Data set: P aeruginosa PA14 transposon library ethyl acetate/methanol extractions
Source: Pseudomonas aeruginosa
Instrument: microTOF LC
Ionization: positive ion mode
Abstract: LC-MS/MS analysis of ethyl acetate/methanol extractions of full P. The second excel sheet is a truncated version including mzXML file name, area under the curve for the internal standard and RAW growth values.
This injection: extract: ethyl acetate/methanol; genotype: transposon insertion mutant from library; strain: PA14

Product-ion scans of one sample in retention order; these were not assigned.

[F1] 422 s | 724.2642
359.0429 5
377.0571 5
611.1350 4
627.1740 7
667.2058 8
669.1918 8
683.2328 100
684.2349 23
685.2334 45
686.2271 10

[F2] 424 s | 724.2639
359.0542 6
381.0634 7
627.1739 7
667.2068 19
668.2062 6
669.2007 13
683.2374 100
684.2365 39
685.2335 31
686.2365 11

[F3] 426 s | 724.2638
399.0692 4
415.1134 7
433.1179 5
493.1620 4
627.1637 6
667.2020 8
683.2320 100
684.2383 25
685.2320 26
686.2285 16

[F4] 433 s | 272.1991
147.0540 7
159.0717 24
160.0739 21
172.0769 42
175.0600 23
184.0732 25
185.0839 10
188.0657 12
270.1841 41
272.2003 100

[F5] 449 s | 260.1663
146.0628 4
147.0687 11
175.0646 66
176.0698 13
186.0586 8
188.0707 11
189.0803 5
202.0874 3
258.1496 5
260.1682 100

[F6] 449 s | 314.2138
146.0639 28
174.0643 6
175.0623 15
176.0715 9
186.0573 26
188.0719 16
189.0813 12
212.0755 8
312.2071 7
314.2156 100

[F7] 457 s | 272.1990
159.0706 70
169.0849 17
172.0724 26
175.0633 43
184.0721 32
185.0842 16
188.0641 26
202.0833 13
270.1805 85
272.1953 100

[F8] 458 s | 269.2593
145.0422 27
159.0703 100
172.0734 79
173.1118 16
182.0936 19
184.0770 74
185.0822 84
186.0909 27
188.0641 18
207.0517 16

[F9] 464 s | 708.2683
299.0226 11
333.0636 24
383.0802 19
433.1176 10
651.2051 15
652.2141 12
667.2399 100
668.2437 43
669.2318 48
670.2331 14

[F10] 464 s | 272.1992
159.0667 43
160.0793 11
172.0774 14
173.0797 13
175.0615 28
184.0744 41
185.0854 13
186.0854 14
270.1880 73
272.1990 100

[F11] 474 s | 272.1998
159.0683 19
173.1014 6
175.0669 13
184.0761 32
185.0822 8
186.0650 11
187.0535 10
188.0675 12
270.1815 35
272.2011 100

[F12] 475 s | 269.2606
158.0585 25
159.0666 100
172.0792 37
173.0838 15
174.0542 23
184.0772 70
185.0861 68
186.0793 16
205.9365 18
212.1106 15

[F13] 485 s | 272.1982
146.0587 9
159.0676 31
172.0772 17
173.0759 12
184.0764 35
185.0822 10
186.0639 8
188.0622 7
270.1855 45
272.1999 100

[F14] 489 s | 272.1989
146.0520 16
159.0691 69
160.0691 16
172.0795 64
175.0626 42
184.0747 66
185.0834 25
186.0608 44
198.0873 14
270.1857 100

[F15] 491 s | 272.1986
146.0585 26
159.0685 46
172.0781 23
173.0812 14
175.0617 37
184.0756 20
185.0874 26
186.0632 27
270.1895 54
272.1959 100

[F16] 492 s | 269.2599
146.0508 32
159.0681 20
162.0578 35
168.0844 100
172.0741 57
173.0770 34
184.0705 44
185.0823 45
186.0800 24
221.8555 30

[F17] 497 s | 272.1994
159.0698 68
172.0800 21
175.0673 43
184.0723 46
185.0821 11
186.0553 13
188.0674 22
200.0799 15
270.1833 42
272.1985 100

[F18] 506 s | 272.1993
159.0679 27
168.0762 16
172.0729 16
173.0815 18
175.0667 27
184.0745 26
185.0801 13
186.0851 13
270.1868 42
272.1991 100
